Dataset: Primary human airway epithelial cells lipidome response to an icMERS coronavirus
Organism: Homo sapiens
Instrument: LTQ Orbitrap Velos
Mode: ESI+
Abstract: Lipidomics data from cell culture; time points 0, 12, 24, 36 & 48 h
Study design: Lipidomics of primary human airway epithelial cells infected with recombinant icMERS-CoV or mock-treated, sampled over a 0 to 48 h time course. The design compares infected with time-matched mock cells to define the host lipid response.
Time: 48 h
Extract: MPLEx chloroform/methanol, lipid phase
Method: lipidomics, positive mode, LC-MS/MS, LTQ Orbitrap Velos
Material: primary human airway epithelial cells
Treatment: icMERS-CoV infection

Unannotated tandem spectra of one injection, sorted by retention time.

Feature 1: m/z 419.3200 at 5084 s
127.0655 418
149.0087 183
221.1564 87
275.0475 999
293.1360 411
297.2333 184
331.2453 67
335.0367 50
359.1301 115
360.9382 81
363.2328 62
401.3384 332
402.2162 124
410.6977 51

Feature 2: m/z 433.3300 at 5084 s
98.9845 999
149.0237 53
154.1200 28
208.9535 230
210.9506 347
212.9481 38
320.9199 83
322.9164 53

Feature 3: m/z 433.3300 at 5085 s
127.0751 268
141.0816 360
149.0837 135
275.1534 553
289.2197 499
293.2481 158
307.2057 131
319.0483 167
320.8880 999
322.9862 877
373.1075 221
375.3726 115
415.4036 512
416.3596 298

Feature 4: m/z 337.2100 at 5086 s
237.2143 68
263.2189 95
265.0408 79
277.1891 318
278.2401 86
279.2296 118
281.3461 69
291.1624 88
293.1562 136
295.2142 220
301.3059 119
309.2214 113
319.1207 999
319.9999 186

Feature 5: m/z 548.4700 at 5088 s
372.2380 69
416.2028 83
444.9416 74
463.1919 135
471.3878 67
475.4526 427
488.2908 275
489.3410 195
490.3044 118
504.5801 96
506.4413 116
530.5735 999
531.4584 647
532.1804 242

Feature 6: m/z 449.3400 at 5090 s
141.1209 231
142.1786 301
289.2048 126
290.2478 365
291.1415 523
307.2409 84
309.2072 305
389.3072 440
390.2401 99
391.1641 187
392.2379 88
431.2933 999
432.3298 385
433.1040 176

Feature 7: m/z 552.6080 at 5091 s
296.3293 498
313.2789 85
492.3930 106
496.3330 257
534.6763 999
535.6899 789

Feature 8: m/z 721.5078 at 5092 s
184.0987 418
534.5449 171
577.8411 184
580.6196 329
595.5337 508
597.6302 474
636.3633 272
661.4937 634
662.5448 427
663.4738 204
703.0381 378
703.7239 999
704.7313 262
705.6660 425

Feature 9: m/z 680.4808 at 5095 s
561.4957 93
568.4081 82
576.3500 96
593.6117 126
595.3647 259
596.1387 135
607.1661 84
617.4362 89
620.1993 393
622.3842 270
624.5609 290
661.9740 131
662.6392 999
663.5519 942

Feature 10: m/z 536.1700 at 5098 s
149.0452 392
167.0559 145
221.0851 73
223.0641 106
281.0518 512
299.0624 999
320.9203 123
344.9771 138
359.0294 161
415.0375 529
417.8580 317
451.8640 102
476.8714 699
503.1089 91

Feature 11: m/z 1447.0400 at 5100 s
575.7280 152
603.6531 90
844.3745 210
853.5436 148
854.4683 380
871.5343 718
872.6049 999
873.5540 309
898.8823 98
1361.7693 111
1387.5901 117
1389.4094 177
1428.6099 188
1430.3173 507

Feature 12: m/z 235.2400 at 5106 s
105.0336 40
118.1228 999
132.9633 20
156.9996 21
179.1067 35
193.0205 158
207.0804 36
217.1950 37

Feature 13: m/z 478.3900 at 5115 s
263.9017 51
281.9115 25
304.9050 99
322.9153 291
360.8392 279
418.8567 106
419.8529 999
437.8636 35
478.3956 24

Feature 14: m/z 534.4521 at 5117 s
288.9092 132
300.9112 147
306.9196 117
322.9156 148
347.9233 231
360.8372 95
415.8611 379
416.8581 71
431.8575 74
433.8698 176
474.8728 999
475.8735 248
492.8827 398
493.8820 83

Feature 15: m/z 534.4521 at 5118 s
385.2914 109
415.7833 343
416.7846 160
419.8086 143
474.1120 538
475.0052 532
476.1598 410
477.5280 106
498.2737 122
499.2620 174
516.4249 999
517.4353 664
518.3329 121
525.8589 122

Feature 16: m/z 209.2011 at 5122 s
110.1325 40
121.0305 25
135.0519 24
149.0103 836
151.1605 29
153.1875 50
163.2053 62
165.1583 36
166.1183 43
167.0926 299
181.1876 31
182.2311 90
191.0616 999
192.1860 31

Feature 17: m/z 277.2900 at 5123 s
132.1001 350
146.1211 999
203.1299 44
217.0384 57
218.0490 21
219.2348 25
221.1894 32
231.2156 31
235.1636 38
259.1510 106
260.1324 27

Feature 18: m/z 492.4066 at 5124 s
407.0446 90
419.5144 82
431.3223 87
432.2125 474
433.3071 120
434.3274 153
435.3652 86
446.4445 142
447.3924 999
450.3160 91
457.4140 118
474.4065 756
475.4321 430
484.2977 101

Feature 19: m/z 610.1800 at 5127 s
149.0451 167
167.0556 62
221.0845 252
239.0952 180
281.0514 101
285.0100 270
297.3350 52
299.0620 222
353.3981 59
355.0703 999
400.9851 91
415.0370 96
418.9957 89
591.6639 99

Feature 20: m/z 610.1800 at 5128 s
221.0796 38
281.1142 55
355.0788 999
355.9017 21
371.0935 62
577.1505 51
591.7384 103
592.6468 64
593.3098 62

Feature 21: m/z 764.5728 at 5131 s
184.0353 347
552.6890 267
633.6581 348
640.6113 325
641.8419 237
679.4928 461
690.7443 383
704.4424 547
705.3429 822
706.1812 341
720.5254 310
721.5391 538
746.7175 999
747.7537 881

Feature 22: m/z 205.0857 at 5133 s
106.8991 999
113.1391 711
116.0700 596
118.0468 587
135.1178 659
177.0472 560
187.1132 825

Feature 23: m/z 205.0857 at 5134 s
107.0841 109
109.1350 94
121.1140 111
129.1463 183
130.1266 69
135.1003 230
144.1484 86
145.1351 163
147.0752 155
149.0009 999
159.0800 70
163.0713 251
164.1285 144
187.2017 646

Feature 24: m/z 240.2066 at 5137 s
100.1036 407
114.0409 33
141.0804 61
180.1556 74
181.1770 999
195.8946 22
198.1527 59
222.1952 114
223.1637 64

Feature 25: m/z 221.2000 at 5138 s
115.1374 44
147.0655 102
161.0743 143
163.0941 139
163.9857 41
165.1772 228
175.1904 91
177.1239 88
179.1335 254
189.1628 40
193.2324 219
194.1527 71
203.1694 999
204.0293 48

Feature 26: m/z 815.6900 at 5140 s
184.0305 999
184.9666 79
617.7100 25
630.7461 80
674.7948 33
713.8484 25
730.8514 27
741.5590 39
755.8666 200
757.6307 53
770.8177 25
779.7676 38
797.7596 384
798.9958 55

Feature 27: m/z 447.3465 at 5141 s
85.0757 179
99.0768 129
141.0593 580
149.0107 41
289.0472 999
307.1931 269
429.2794 22
431.1586 49

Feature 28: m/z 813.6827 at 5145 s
184.0402 999
207.9434 58
606.7261 61
628.6683 68
715.6499 55
725.5958 73
726.7086 74
728.7479 89
753.6781 104
754.6837 83
755.7240 59
794.7197 41
795.7861 460
796.7904 84

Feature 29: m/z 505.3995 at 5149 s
281.1329 70
283.1231 118
403.2190 89
417.2509 142
445.2393 502
446.3260 69
447.3629 192
459.3976 69
461.1252 139
463.1747 124
469.4094 70
487.4239 999
488.5420 168
496.7946 178

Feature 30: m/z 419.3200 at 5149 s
117.0699 150
123.0424 20
149.0234 195
335.8327 30
359.8327 30
360.8391 999
378.8482 37

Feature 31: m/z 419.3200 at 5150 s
127.0709 596
148.9352 206
193.2468 91
275.0937 999
293.2047 378
297.2060 286
334.1689 113
345.2585 73
359.1266 195
360.0829 95
361.1496 198
373.3325 70
401.3575 337
402.2648 154

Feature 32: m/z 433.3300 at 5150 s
98.9843 999
149.0235 46
154.1210 21
208.9531 204
210.9504 305
212.9461 30
320.9197 59
322.9161 44

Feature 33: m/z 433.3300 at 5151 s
141.1490 378
211.0966 161
275.2584 338
289.1259 532
293.2849 142
307.2364 156
320.9160 999
322.0725 162
323.0296 752
373.2919 230
375.1693 116
389.3716 112
415.2391 761
416.3288 440

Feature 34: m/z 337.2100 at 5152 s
179.1215 64
193.1885 73
211.1760 61
249.1273 114
263.3138 55
277.2062 254
278.0721 113
279.1058 168
291.2544 90
295.1812 157
301.1750 75
309.2518 71
319.2006 999
320.2628 191

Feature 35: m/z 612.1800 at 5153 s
149.0450 230
221.0846 220
223.0801 96
239.0954 179
241.0918 95
285.0101 232
287.0070 197
299.0624 192
301.0590 157
355.0703 574
356.0706 350
357.0678 999
402.9828 135
417.0347 132

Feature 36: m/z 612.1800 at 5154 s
221.1525 33
281.1224 44
283.1723 36
355.0984 545
356.1423 295
357.1012 999
371.1797 39
373.1919 54
527.2907 44
552.5165 53
579.1903 104
593.5240 39
594.4009 82
595.4193 144

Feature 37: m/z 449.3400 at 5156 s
141.0992 363
289.3110 104
290.1888 523
291.2820 415
309.2517 88
373.3753 104
389.2171 361
390.3267 211
391.2372 136
405.3130 124
406.1488 125
431.3982 999
432.2868 327
433.2538 192

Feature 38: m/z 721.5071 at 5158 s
184.0481 529
580.7422 307
595.4470 565
597.6493 350
598.6653 208
636.0312 371
661.3269 831
662.5781 354
663.6666 219
677.4927 224
685.3450 221
703.5498 999
704.4913 815
705.5286 362

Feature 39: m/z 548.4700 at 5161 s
461.4206 137
463.3827 179
475.5284 579
488.3092 673
489.2952 313
490.2856 167
491.4368 130
503.7502 147
507.2351 152
512.4910 127
529.8152 142
530.5933 999
531.4116 778
532.1231 188

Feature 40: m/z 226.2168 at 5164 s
99.1363 24
123.1400 44
127.1117 38
128.0963 27
140.1195 32
150.0889 193
166.0544 999
167.0940 879
167.8792 70
169.1731 33
182.1516 41
184.1598 82
208.1551 340
209.1808 102

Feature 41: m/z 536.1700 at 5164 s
149.0450 374
167.0556 130
221.0846 79
223.0637 84
281.0514 468
299.0620 999
320.9199 113
344.9763 126
359.0287 153
415.0368 508
417.8574 285
451.8638 92
476.8705 649
503.1079 86

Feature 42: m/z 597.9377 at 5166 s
483.4859 117
512.6539 103
513.3422 228
523.1604 105
537.3232 229
538.1483 746
539.0670 148
540.4267 320
554.5617 153
562.4744 121
579.4315 488
580.3987 749
581.5187 999
589.3030 157

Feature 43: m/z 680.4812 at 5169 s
562.4895 95
563.3653 81
592.6492 93
595.2934 167
602.0067 99
606.3661 88
619.9761 234
621.0659 82
623.5319 107
624.4547 243
645.0989 147
662.5135 999
663.4731 766
672.3350 87

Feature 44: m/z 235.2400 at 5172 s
105.0337 26
118.1229 999
179.1068 30
193.0207 159
207.0804 33
217.1952 40

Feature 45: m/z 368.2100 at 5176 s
132.1116 999
283.0949 123
308.1844 437
309.1836 106
310.2353 128
311.1820 93
322.3482 81
323.1604 94
324.1778 95
326.1370 164
327.1530 101
333.2102 72
350.2324 729
351.2595 385

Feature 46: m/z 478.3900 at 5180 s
167.9936 30
263.9016 162
281.9122 112
304.9050 179
322.9150 383
359.8402 39
360.8394 581
378.8496 26
394.8488 40
418.8571 121
419.8533 999
437.8619 34

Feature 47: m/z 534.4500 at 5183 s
288.9111 50
304.9049 50
322.9146 82
347.9224 112
356.8461 44
360.8410 40
415.8596 199
431.8582 56
433.8709 110
451.8672 42
474.8731 999
475.8731 201
492.8827 338
493.8789 66

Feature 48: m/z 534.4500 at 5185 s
416.0056 306
416.8890 136
445.3120 134
449.2155 363
457.3262 121
474.0712 547
475.0126 858
476.0585 386
477.2449 175
490.2473 284
493.1784 136
499.3257 170
516.4361 851
517.3731 999

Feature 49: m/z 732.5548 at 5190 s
183.9703 999
393.3535 39
547.3724 49
591.7166 83
647.2981 72
671.8218 66
672.6655 162
673.5905 52
674.5814 36
689.3523 41
696.7584 48
713.8477 84
714.7139 228
715.6842 423

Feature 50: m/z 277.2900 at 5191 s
132.0766 390
146.0971 999
203.2287 27
217.1436 45
219.1573 21
221.2262 28
231.2741 27
235.1157 57
259.2663 168
260.2130 22

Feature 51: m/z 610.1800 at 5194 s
149.0451 158
167.0556 54
221.0847 225
239.0953 171
281.0513 108
285.0101 264
296.3313 54
299.0622 232
353.3976 58
355.0705 999
400.9851 96
415.0366 102
418.9957 80
591.6644 78

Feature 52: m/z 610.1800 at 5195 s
221.0836 42
281.0420 49
355.0677 999
371.0961 69
577.1844 59
591.7953 74
592.6860 42
593.3132 47

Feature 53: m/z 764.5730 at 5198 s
184.1738 227
623.6818 451
625.5443 246
640.7644 206
641.5064 296
679.4003 458
688.9601 199
704.6068 429
705.6414 505
706.5653 273
721.6957 415
728.6549 219
746.7085 999
747.6564 709

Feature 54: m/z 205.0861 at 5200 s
121.9196 728
129.1208 755
135.1171 999
187.1812 978

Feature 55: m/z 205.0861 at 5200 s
103.1111 44
115.0352 53
135.1436 107
142.1771 137
143.9357 37
147.0721 166
149.0735 999
152.0620 42
162.1909 134
163.1487 84
164.0246 69
164.9419 69
188.2397 223
198.0445 35

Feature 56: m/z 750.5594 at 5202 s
386.8470 86
390.3618 200
412.2910 81
609.5710 110
626.6370 354
627.7455 96
648.7935 82
652.6718 129
690.7549 75
691.5416 108
692.4282 105
707.6370 999
732.6279 259
733.6343 172

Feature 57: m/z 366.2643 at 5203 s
267.1897 188
279.1705 315
282.1465 122
292.3147 83
306.1675 464
307.2534 252
308.1876 158
309.1895 180
320.2771 109
323.1407 198
325.3362 86
339.2297 130
348.3311 999
349.2585 632

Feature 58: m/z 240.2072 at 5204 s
100.0835 399
141.1519 54
155.1378 32
164.1524 64
180.1620 84
181.1869 999
181.9669 63
222.1629 111
223.2848 50
240.2101 28

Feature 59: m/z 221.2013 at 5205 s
117.0553 154
123.0664 54
133.1475 125
146.1165 56
147.1387 49
149.1455 92
159.0965 69
163.0629 196
165.1568 72
176.1779 174
179.1655 207
180.1517 48
193.2379 328
203.2151 999

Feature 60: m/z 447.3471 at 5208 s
85.0694 166
99.1029 137
141.0793 626
149.0252 55
287.9024 47
289.1440 999
307.2154 319
429.3584 32
430.1947 22
431.1768 50
